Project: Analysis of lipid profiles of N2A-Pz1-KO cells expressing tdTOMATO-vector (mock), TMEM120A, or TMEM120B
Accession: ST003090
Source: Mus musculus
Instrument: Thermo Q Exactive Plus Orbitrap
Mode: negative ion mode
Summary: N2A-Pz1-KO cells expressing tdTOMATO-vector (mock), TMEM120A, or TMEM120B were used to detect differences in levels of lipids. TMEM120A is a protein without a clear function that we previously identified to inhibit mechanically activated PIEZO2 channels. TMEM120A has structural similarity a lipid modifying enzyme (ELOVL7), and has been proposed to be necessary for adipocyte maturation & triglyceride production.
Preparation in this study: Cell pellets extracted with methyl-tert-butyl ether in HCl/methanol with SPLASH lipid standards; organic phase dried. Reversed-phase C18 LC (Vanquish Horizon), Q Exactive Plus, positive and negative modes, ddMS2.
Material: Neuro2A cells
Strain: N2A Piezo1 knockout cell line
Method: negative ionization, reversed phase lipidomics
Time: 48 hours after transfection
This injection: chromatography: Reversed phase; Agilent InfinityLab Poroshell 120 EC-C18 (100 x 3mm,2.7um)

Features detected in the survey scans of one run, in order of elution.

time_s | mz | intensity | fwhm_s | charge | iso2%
785 | 610.5052 | 8.2e4 | 7 | - | -
785 | 806.5569 | 4.2e5 | 16 | 1 | -
785 | 1549.1134 | 1.8e5 | 8 | - | -
785 | 1540.1135 | 1.6e5 | 8 | 1 | -
785 | 832.3251 | 1.6e5 | 9 | - | -
785 | 1051.5730 | 1.6e5 | 8 | - | -
785 | 528.4264 | 1.3e5 | 6 | - | -
785 | 1313.7953 | 1.2e5 | 6 | - | -
785 | 920.5652 | 1.1e5 | 7 | - | -
785 | 1133.7045 | 8.6e4 | 6 | - | -
785 | 761.4513 | 7.2e4 | 7 | - | -
785 | 789.5664 | 6.8e4 | 4 | - | -
785 | 351.2206 | 6.8e4 | 5 | - | -
786 | 748.5527 | 4.1e5 | 14 | 1 | -
786 | 708.4469 | 4.1e5 | 18 | 1 | -
786 | 549.5245 | 2.3e5 | 12 | - | -
786 | 533.9999 | 1.6e5 | 20 | - | -
786 | 1592.0805 | 1.4e5 | 9 | - | -
786 | 431.0477 | 1.1e5 | 11 | - | -
786 | 756.4904 | 1.0e5 | 9 | - | -
786 | 1776.1287 | 8.5e4 | 6 | - | -
787 | 1467.1142 | 6.7e5 | 8 | 1 | 56
787 | 1470.0778 | 5.1e5 | 8 | 1 | 34
787 | 1566.1298 | 3.4e5 | 8 | 1 | 56
787 | 751.5348 | 3.0e5 | 7 | 1 | -
787 | 1591.1316 | 2.7e5 | 10 | 1 | -
787 | 768.5247 | 2.2e5 | 8 | - | -
787 | 690.4965 | 1.8e5 | 6 | - | -
787 | 688.5383 | 1.4e5 | 16 | - | -
787 | 1541.0611 | 1.3e5 | 5 | 1 | -
787 | 1651.1014 | 1.2e5 | 6 | - | -
787 | 1752.1326 | 1.2e5 | 7 | 1 | -
787 | 303.2328 | 1.0e5 | 8 | - | -
787 | 781.5024 | 9.8e4 | 14 | - | -
787 | 888.6163 | 9.5e4 | 4 | - | -
787 | 878.5784 | 8.0e4 | 12 | - | -
788 | 740.5014 | 5.5e5 | 8 | 1 | 30
788 | 1593.0916 | 4.1e5 | 8 | 1 | -
788 | 1569.0926 | 4.0e5 | 8 | 1 | -
788 | 409.3686 | 1.6e5 | 13 | - | -
788 | 762.4957 | 1.3e5 | 20 | - | -
788 | 937.5832 | 1.2e5 | 13 | 1 | -
788 | 1550.1169 | 1.2e5 | 6 | - | -
788 | 1259.8020 | 1.2e5 | 9 | 1 | -
788 | 989.8014 | 9.9e4 | 5 | - | -
788 | 908.5648 | 9.3e4 | 6 | - | -
788 | 288.9942 | 7.5e4 | 5 | - | -
789 | 928.5526 | 2.8e5 | 8 | - | -
789 | 1530.1310 | 9.6e4 | 7 | - | -
789 | 659.5130 | 9.4e4 | 4 | - | -
789 | 550.5278 | 8.8e4 | 11 | - | -
790 | 897.5890 | 4.6e5 | 12 | - | -
790 | 827.5819 | 2.8e5 | 13 | - | -
790 | 1254.7700 | 2.5e5 | 8 | 1 | -
790 | 906.6073 | 2.4e5 | 8 | 1 | -
790 | 690.4365 | 2.2e5 | 12 | - | -
790 | 795.6487 | 2.0e5 | 10 | - | -
790 | 690.5091 | 1.9e5 | 7 | - | -
790 | 953.5777 | 1.6e5 | 12 | - | -
790 | 863.6067 | 1.4e5 | 6 | - | -
790 | 832.5328 | 9.4e4 | 22 | - | -
790 | 650.4038 | 9.4e4 | 22 | - | -
791 | 772.5524 | 4.4e5 | 15 | 1 | 26
791 | 820.5517 | 3.5e5 | 10 | - | -
791 | 1191.7728 | 2.7e5 | 9 | 1 | -
791 | 878.6592 | 2.6e5 | 9 | 1 | -
791 | 851.5673 | 1.8e5 | 19 | - | -
791 | 969.6130 | 1.4e5 | 8 | 1 | -
791 | 1516.0574 | 1.2e5 | 9 | 1 | 107
791 | 259.9992 | 1.1e5 | 13 | - | -
791 | 761.4993 | 1.1e5 | 9 | - | -
791 | 1494.0762 | 5.8e5 | 7 | 1 | -
791 | 767.5218 | 5.6e5 | 20 | - | -
791 | 383.3529 | 4.9e5 | 18 | - | -
791 | 460.3300 | 4.6e5 | 12 | - | -
791 | 694.5042 | 4.0e5 | 11 | - | -
791 | 1491.1126 | 2.4e5 | 9 | 1 | -
791 | 892.5325 | 1.7e5 | 13 | - | -
791 | 733.5395 | 1.6e5 | 20 | - | -
791 | 1677.1164 | 1.1e5 | 12 | - | -
791 | 735.5389 | 1.1e5 | 5 | - | -
791 | 477.0274 | 1.0e5 | 18 | - | -
791 | 746.3467 | 1.0e5 | 6 | - | -
791 | 270.2520 | 9.2e4 | 15 | - | -
791 | 747.4996 | 9.1e4 | 7 | - | -
791 | 810.5095 | 7.4e4 | 8 | - | -
791 | 1513.0949 | 7.1e4 | 8 | - | -
791 | 782.6401 | 7.0e4 | 3 | - | -
792 | 816.5684 | 2.5e5 | 13 | - | -
792 | 1579.0964 | 2.2e5 | 6 | - | -
792 | 801.5497 | 2.1e5 | 12 | - | -
792 | 701.5044 | 1.8e5 | 9 | - | -
792 | 1653.1173 | 1.3e5 | 6 | - | -
792 | 655.4214 | 9.8e4 | 13 | - | -
792 | 622.3726 | 9.2e4 | 6 | - | -
792 | 508.4732 | 6.4e4 | 8 | - | -
793 | 1493.1274 | 5.6e5 | 9 | 1 | 40
793 | 1620.1100 | 2.6e5 | 10 | - | -
793 | 742.3356 | 1.4e5 | 7 | - | -
793 | 412.2856 | 1.3e5 | 24 | - | -
793 | 614.5368 | 1.2e5 | 17 | - | -
793 | 546.4465 | 1.1e5 | 7 | - | -
793 | 1227.7513 | 1.1e5 | 8 | 1 | -
793 | 630.5105 | 9.2e4 | 6 | - | -
793 | 803.5447 | 7.9e4 | 7 | - | -
793 | 1679.1290 | 7.9e4 | 11 | - | -
793 | 256.2396 | 7.6e4 | 16 | - | -
794 | 425.3635 | 4.0e5 | 12 | - | -
794 | 633.4865 | 3.8e5 | 15 | 1 | -
794 | 544.4497 | 2.9e5 | 7 | - | -
794 | 788.5092 | 2.7e5 | 15 | 1 | -
794 | 572.4725 | 2.4e5 | 8 | - | -
794 | 788.5167 | 2.2e5 | 11 | 1 | -
794 | 233.1547 | 2.0e5 | 41 | - | -
794 | 1556.1459 | 1.5e5 | 8 | 1 | -
794 | 1481.0808 | 1.5e5 | 6 | 1 | -
794 | 1102.2168 | 1.1e5 | 6 | - | -
794 | 486.8976 | 1.1e5 | 11 | - | -
794 | 893.5358 | 9.5e4 | 4 | - | -
794 | 1702.1190 | 9.3e4 | 4 | - | -
795 | 1595.1060 | 4.2e5 | 12 | 1 | 60
795 | 515.3890 | 2.7e5 | 22 | - | -
795 | 1543.0752 | 2.3e5 | 16 | 1 | 49
795 | 1508.0979 | 1.9e5 | 8 | 1 | -
795 | 516.3922 | 1.7e5 | 16 | - | -
795 | 1580.0987 | 1.2e5 | 7 | - | -
795 | 1256.7763 | 1.0e5 | 8 | - | -
795 | 797.5543 | 9.8e4 | 18 | - | -
795 | 427.0538 | 9.7e4 | 11 | - | -
795 | 862.2425 | 9.5e4 | 9 | - | -
796 | 901.5834 | 6.1e5 | 10 | 1 | -
796 | 791.2785 | 3.9e5 | 3 | - | -
796 | 662.4761 | 3.2e5 | 12 | 1 | -
796 | 722.5351 | 2.7e5 | 13 | - | -
796 | 860.5456 | 2.5e5 | 12 | - | -
796 | 1571.1033 | 2.1e5 | 20 | - | -
796 | 1578.0924 | 1.7e5 | 12 | - | -
796 | 695.5074 | 1.6e5 | 11 | - | -
796 | 794.5933 | 1.6e5 | 13 | - | -
796 | 734.4624 | 1.5e5 | 12 | - | -
796 | 750.4539 | 1.4e5 | 6 | - | -
796 | 769.5197 | 1.4e5 | 16 | - | -
796 | 1606.1138 | 1.2e5 | 4 | - | -
796 | 1480.9954 | 1.2e5 | 3 | - | -
796 | 1678.1200 | 1.2e5 | 8 | - | -
796 | 789.8549 | 9.7e4 | 11 | - | -
796 | 293.1793 | 8.3e4 | 8 | - | -
796 | 648.3884 | 7.5e4 | 4 | - | -
796 | 340.3299 | 7.0e4 | 5 | - | -
796 | 748.9496 | 6.4e5 | 15 | 2 | -
796 | 794.5408 | 4.2e5 | 13 | 1 | -
796 | 1114.7229 | 2.8e5 | 8 | 2 | -
796 | 1619.1060 | 2.6e5 | 12 | - | -
796 | 858.5546 | 1.6e5 | 11 | - | -
796 | 1014.8135 | 1.4e5 | 12 | - | -
796 | 720.5196 | 1.3e5 | 17 | - | -
796 | 687.4981 | 9.3e4 | 11 | - | -
796 | 606.3772 | 8.9e4 | 7 | - | -
797 | 971.5881 | 5.6e5 | 10 | 1 | 21
797 | 712.4934 | 4.0e5 | 20 | - | -
797 | 764.6042 | 3.2e5 | 13 | 1 | -
797 | 954.5704 | 2.9e5 | 10 | - | -
797 | 1507.0964 | 1.6e5 | 10 | - | -
797 | 426.3668 | 1.4e5 | 11 | - | -
797 | 1378.2753 | 1.4e5 | 8 | - | -
797 | 1499.1027 | 1.3e5 | 7 | - | -
798 | 678.4727 | 9.5e4 | 11 | - | -
798 | 1582.1608 | 8.5e4 | 5 | 1 | -
798 | 545.4532 | 7.6e4 | 10 | - | -
799 | 775.5989 | 5.7e5 | 12 | - | -
799 | 1621.1206 | 4.1e5 | 11 | 1 | 61
799 | 790.6003 | 4.1e5 | 9 | - | -
799 | 790.5954 | 3.0e5 | 13 | - | -
799 | 1604.1057 | 2.2e5 | 9 | 1 | -
799 | 804.5682 | 2.0e5 | 13 | - | -
799 | 723.5383 | 1.4e5 | 9 | - | -
799 | 986.7828 | 1.1e5 | 10 | - | -
799 | 749.5161 | 9.9e4 | 8 | - | -
799 | 1015.8172 | 8.8e4 | 9 | - | -
800 | 877.5844 | 4.5e5 | 16 | - | -
800 | 1127.7305 | 3.1e5 | 11 | 2 | -
800 | 955.5742 | 1.8e5 | 13 | - | -
800 | 742.5258 | 1.7e5 | 6 | - | -
800 | 483.3478 | 1.5e5 | 8 | - | -
800 | 933.6307 | 1.5e5 | 6 | - | -
800 | 932.6234 | 1.3e5 | 13 | - | -
800 | 934.5809 | 1.3e5 | 9 | - | -
800 | 759.5570 | 1.3e5 | 13 | - | -
800 | 986.4997 | 1.2e5 | 5 | - | -
800 | 293.1757 | 9.7e4 | 12 | - | -
800 | 241.1446 | 7.6e4 | 5 | - | -
801 | 873.5893 | 5.4e5 | 15 | 1 | -
801 | 659.5017 | 4.0e5 | 17 | 1 | -
801 | 794.5739 | 3.0e5 | 13 | - | -
801 | 1128.7339 | 2.8e5 | 10 | - | -
801 | 768.5144 | 2.6e5 | 13 | - | -
801 | 716.5253 | 2.5e5 | 12 | - | -
801 | 713.4970 | 1.9e5 | 20 | - | -
801 | 1494.0040 | 1.1e5 | 6 | - | -
801 | 473.2824 | 1.1e5 | 20 | - | -
801 | 288.9943 | 8.7e4 | 13 | - | -
801 | 384.3563 | 8.1e4 | 4 | - | -
801 | 1519.1419 | 7.7e4 | 3 | - | -
801 | 763.6006 | 5.3e5 | 12 | - | -
801 | 1219.7526 | 3.6e5 | 9 | 1 | -
801 | 1546.1049 | 3.5e5 | 10 | 1 | -
801 | 776.6026 | 2.7e5 | 12 | - | -
801 | 1568.0862 | 1.8e5 | 8 | - | -
801 | 1129.2358 | 1.6e5 | 9 | - | -
801 | 786.5115 | 1.3e5 | 13 | - | -
801 | 292.0251 | 9.3e4 | 13 | - | -
802 | 852.6008 | 5.2e5 | 18 | 1 | -
802 | 351.3267 | 3.7e5 | 12 | - | -
802 | 1140.7377 | 2.3e5 | 13 | 2 | -
802 | 1534.1089 | 1.1e5 | 12 | - | -
803 | 1464.8967 | 6.5e5 | 15 | 1 | -
803 | 922.5811 | 3.3e5 | 8 | 1 | -
803 | 1135.7217 | 3.1e5 | 17 | 1 | -
803 | 1572.1179 | 3.0e5 | 8 | 1 | -
803 | 1647.1459 | 2.2e5 | 11 | 1 | 63
803 | 1630.1190 | 1.4e5 | 8 | 1 | 70
803 | 1142.2432 | 1.1e5 | 4 | - | -
803 | 860.5663 | 9.3e4 | 6 | - | -
804 | 1574.1343 | 5.8e5 | 10 | 1 | -
804 | 1218.7495 | 4.0e5 | 9 | - | -
804 | 650.4400 | 2.2e5 | 14 | - | -
804 | 838.6209 | 2.1e5 | 21 | 1 | -
804 | 1446.0570 | 1.8e5 | 11 | - | -
804 | 656.5257 | 1.4e5 | 8 | - | -
804 | 1381.2496 | 1.2e5 | 10 | - | -
804 | 768.2940 | 9.8e4 | 4 | - | -
805 | 1141.7414 | 1.9e5 | 8 | - | -
805 | 1482.1131 | 1.8e5 | 7 | 1 | -
805 | 1420.0416 | 1.4e5 | 9 | 1 | -
805 | 573.4661 | 1.0e5 | 9 | - | -
806 | 675.4989 | 4.5e5 | 15 | 1 | -
806 | 1598.1319 | 2.6e5 | 10 | 1 | -
806 | 816.6175 | 2.4e5 | 7 | 1 | -
806 | 1543.1654 | 2.4e5 | 6 | 1 | -
806 | 833.5730 | 2.2e5 | 14 | - | -
806 | 980.5860 | 2.1e5 | 7 | - | -
806 | 770.4979 | 1.9e5 | 13 | 1 | -
806 | 534.4885 | 1.6e5 | 9 | - | -
806 | 1537.1235 | 1.4e5 | 5 | - | -
806 | 820.6088 | 1.3e5 | 10 | - | -
806 | 397.3686 | 1.1e5 | 4 | - | -
806 | 735.5554 | 4.0e5 | 15 | 1 | -
806 | 1569.1788 | 3.0e5 | 7 | 1 | -
806 | 846.3430 | 3.0e5 | 12 | 1 | -
806 | 223.0283 | 2.3e5 | 12 | - | -
806 | 1509.1313 | 2.0e5 | 12 | - | -
806 | 1447.0606 | 1.9e5 | 9 | - | -
806 | 844.5143 | 1.7e5 | 11 | - | -
806 | 694.4679 | 1.4e5 | 15 | - | -
806 | 900.6081 | 1.1e5 | 13 | - | -
806 | 657.4946 | 1.1e5 | 4 | - | -
807 | 878.5944 | 6.6e5 | 15 | 1 | 25
807 | 1261.8174 | 5.8e5 | 14 | 1 | -
807 | 819.5525 | 5.6e5 | 13 | - | -
807 | 948.5994 | 2.7e5 | 12 | - | -
807 | 219.0275 | 2.3e5 | 12 | - | -
807 | 1472.0711 | 2.3e5 | 12 | - | -
807 | 918.6089 | 1.6e5 | 8 | - | -
807 | 865.3125 | 1.6e5 | 7 | - | -
807 | 781.5804 | 1.5e5 | 7 | - | -
807 | 901.6398 | 1.4e5 | 7 | - | -
807 | 259.9992 | 1.1e5 | 12 | - | -
807 | 828.2261 | 1.1e5 | 6 | - | -
807 | 211.0976 | 1.0e5 | 6 | - | -
807 | 608.3928 | 1.0e5 | 9 | - | -
808 | 876.6365 | 6.4e5 | 13 | 1 | -
808 | 893.6259 | 6.0e5 | 7 | 1 | -
808 | 558.4660 | 5.8e5 | 11 | 1 | 29
808 | 792.5354 | 4.8e5 | 17 | - | -
808 | 829.5976 | 4.2e5 | 16 | - | -
808 | 823.5707 | 3.3e5 | 7 | - | -
808 | 816.5369 | 3.0e5 | 12 | - | -
808 | 218.0311 | 3.0e5 | 9 | - | -
808 | 1624.1476 | 2.7e5 | 7 | 1 | -
808 | 854.2695 | 2.6e5 | 14 | - | -
808 | 797.6062 | 2.5e5 | 13 | 1 | -
808 | 886.5818 | 2.3e5 | 11 | - | -
808 | 812.5849 | 2.1e5 | 14 | - | -
808 | 545.3843 | 1.9e5 | 19 | - | -
808 | 720.4835 | 1.7e5 | 11 | - | -
808 | 888.3533 | 1.5e5 | 7 | - | -
808 | 1453.9016 | 1.1e5 | 6 | - | -
809 | 535.3600 | 5.1e5 | 8 | - | -
809 | 297.1529 | 4.8e5 | 12 | - | -
809 | 903.5992 | 4.6e5 | 12 | 1 | -
809 | 832.5701 | 4.2e5 | 12 | - | -
809 | 490.3788 | 4.1e5 | 9 | - | -
809 | 820.5126 | 4.1e5 | 9 | 1 | -
809 | 621.5829 | 3.5e5 | 10 | 1 | -
809 | 1161.7370 | 3.1e5 | 12 | 1 | -
809 | 855.2476 | 2.6e5 | 11 | - | -
809 | 1496.0703 | 2.6e5 | 7 | 1 | -
809 | 787.5777 | 2.2e5 | 9 | - | -
809 | 508.3415 | 2.1e5 | 9 | - | -
809 | 899.6047 | 1.9e5 | 12 | - | -
809 | 567.3561 | 1.9e5 | 13 | - | -
809 | 623.4813 | 1.7e5 | 7 | - | -
809 | 843.5551 | 1.6e5 | 9 | - | -
809 | 737.5560 | 1.6e5 | 10 | - | -
809 | 755.9576 | 1.5e5 | 9 | - | -
809 | 928.6091 | 1.5e5 | 3 | - | -
809 | 751.5332 | 1.4e5 | 9 | - | -
809 | 1562.1334 | 1.3e5 | 10 | - | -
809 | 534.3630 | 1.3e5 | 4 | - | -
809 | 1137.7286 | 9.5e4 | 13 | - | -
810 | 796.5132 | 4.7e5 | 8 | 1 | -
810 | 509.3377 | 4.3e5 | 7 | 1 | -
810 | 863.3352 | 4.2e5 | 13 | 1 | -
810 | 788.5836 | 3.0e5 | 8 | - | -
810 | 853.2764 | 3.0e5 | 9 | - | -
810 | 337.2360 | 2.7e5 | 17 | - | -
810 | 873.6389 | 2.6e5 | 12 | 1 | -
810 | 488.8947 | 2.5e5 | 20 | - | -
810 | 467.2438 | 2.2e5 | 19 | - | -
810 | 1508.1285 | 2.0e5 | 11 | - | -
810 | 563.3710 | 2.0e5 | 6 | - | -
810 | 477.3714 | 2.0e5 | 7 | - | -
810 | 900.6355 | 1.9e5 | 13 | - | -
810 | 807.5526 | 1.5e5 | 6 | - | -
810 | 486.8976 | 1.4e5 | 17 | - | -
810 | 592.3983 | 1.3e5 | 4 | - | -
810 | 777.5695 | 1.2e5 | 12 | - | -
810 | 477.3585 | 1.1e5 | 6 | - | -
810 | 618.3778 | 9.3e4 | 7 | - | -
810 | 262.0381 | 9.3e4 | 4 | - | -
810 | 828.5771 | 6.6e5 | 12 | 1 | -
810 | 816.2944 | 5.1e5 | 11 | 1 | -
810 | 583.5136 | 4.3e5 | 11 | - | -
810 | 464.3347 | 3.8e5 | 7 | - | -
810 | 586.3750 | 2.5e5 | 8 | - | -
810 | 736.4779 | 2.5e5 | 16 | - | -
810 | 326.1876 | 2.4e5 | 18 | - | -
810 | 439.3793 | 2.2e5 | 14 | - | -
810 | 426.8765 | 1.9e5 | 27 | - | -
810 | 305.0231 | 1.7e5 | 4 | - | -
810 | 432.8677 | 1.2e5 | 42 | - | -
811 | 694.2716 | 5.9e5 | 7 | 1 | 23
811 | 488.3791 | 3.7e5 | 8 | - | -
811 | 814.5952 | 2.4e5 | 13 | - | -
811 | 753.5432 | 2.3e5 | 11 | - | -
811 | 807.2694 | 2.3e5 | 6 | - | -
811 | 580.3637 | 2.2e5 | 8 | 2 | -
811 | 1249.8179 | 1.4e5 | 7 | 1 | -
811 | 379.3580 | 1.2e5 | 41 | - | -
811 | 783.5184 | 1.0e5 | 7 | - | -
811 | 298.1563 | 9.8e4 | 11 | - | -
812 | 421.3298 | 6.7e5 | 8 | 1 | -
812 | 648.4972 | 4.7e5 | 9 | 1 | -
812 | 692.4522 | 4.3e5 | 12 | 1 | -
812 | 780.2508 | 3.3e5 | 6 | - | -
812 | 527.4314 | 3.1e5 | 10 | - | -
812 | 1534.1426 | 2.9e5 | 9 | 1 | -
812 | 721.2902 | 2.6e5 | 7 | - | -
812 | 763.5719 | 2.1e5 | 14 | - | -
812 | 834.5881 | 2.0e5 | 17 | - | -
812 | 217.0347 | 1.9e5 | 9 | - | -
812 | 465.0087 | 1.8e5 | 13 | - | -
812 | 864.6365 | 1.8e5 | 13 | - | -
812 | 519.3638 | 1.6e5 | 4 | - | -
812 | 562.3748 | 1.6e5 | 6 | - | -
812 | 375.3034 | 1.6e5 | 6 | - | -
812 | 836.3143 | 1.6e5 | 7 | - | -
812 | 791.5351 | 1.6e5 | 4 | - | -
812 | 905.6121 | 1.3e5 | 7 | - | -
812 | 947.6505 | 1.2e5 | 7 | - | -
812 | 293.1792 | 1.1e5 | 9 | - | -
813 | 846.5303 | 6.1e5 | 7 | 1 | -
813 | 555.5107 | 5.1e5 | 9 | - | -
813 | 393.3737 | 5.1e5 | 18 | - | -
813 | 924.5969 | 4.8e5 | 9 | 1 | -
813 | 838.6003 | 3.3e5 | 9 | 1 | -
813 | 428.8736 | 3.1e5 | 17 | - | -
813 | 1498.0845 | 2.8e5 | 11 | - | -
813 | 752.5404 | 2.6e5 | 9 | - | -
813 | 435.3146 | 2.5e5 | 7 | - | -
813 | 558.4851 | 2.5e5 | 6 | - | -
813 | 490.8917 | 2.1e5 | 20 | - | -
813 | 1600.1454 | 2.0e5 | 19 | 1 | -
813 | 1473.0747 | 2.0e5 | 11 | - | -
813 | 1561.1580 | 1.8e5 | 11 | - | -
813 | 870.5295 | 1.7e5 | 7 | 1 | -
813 | 736.5537 | 1.5e5 | 18 | - | -
813 | 499.4729 | 1.5e5 | 12 | - | -
813 | 872.6226 | 1.5e5 | 5 | - | -
813 | 1096.8935 | 1.0e5 | 4 | - | -
814 | 800.5836 | 4.4e5 | 12 | 1 | -
814 | 447.3455 | 3.5e5 | 8 | 1 | -
814 | 1522.0832 | 2.5e5 | 6 | - | -
814 | 1341.8262 | 1.7e5 | 8 | 1 | -
814 | 902.6515 | 1.6e5 | 12 | - | -
814 | 845.5700 | 1.6e5 | 9 | - | -
814 | 531.4659 | 1.5e5 | 4 | - | -
814 | 815.5987 | 1.5e5 | 8 | - | -
814 | 1482.0931 | 1.5e5 | 4 | - | -
814 | 901.6201 | 1.5e5 | 6 | - | -
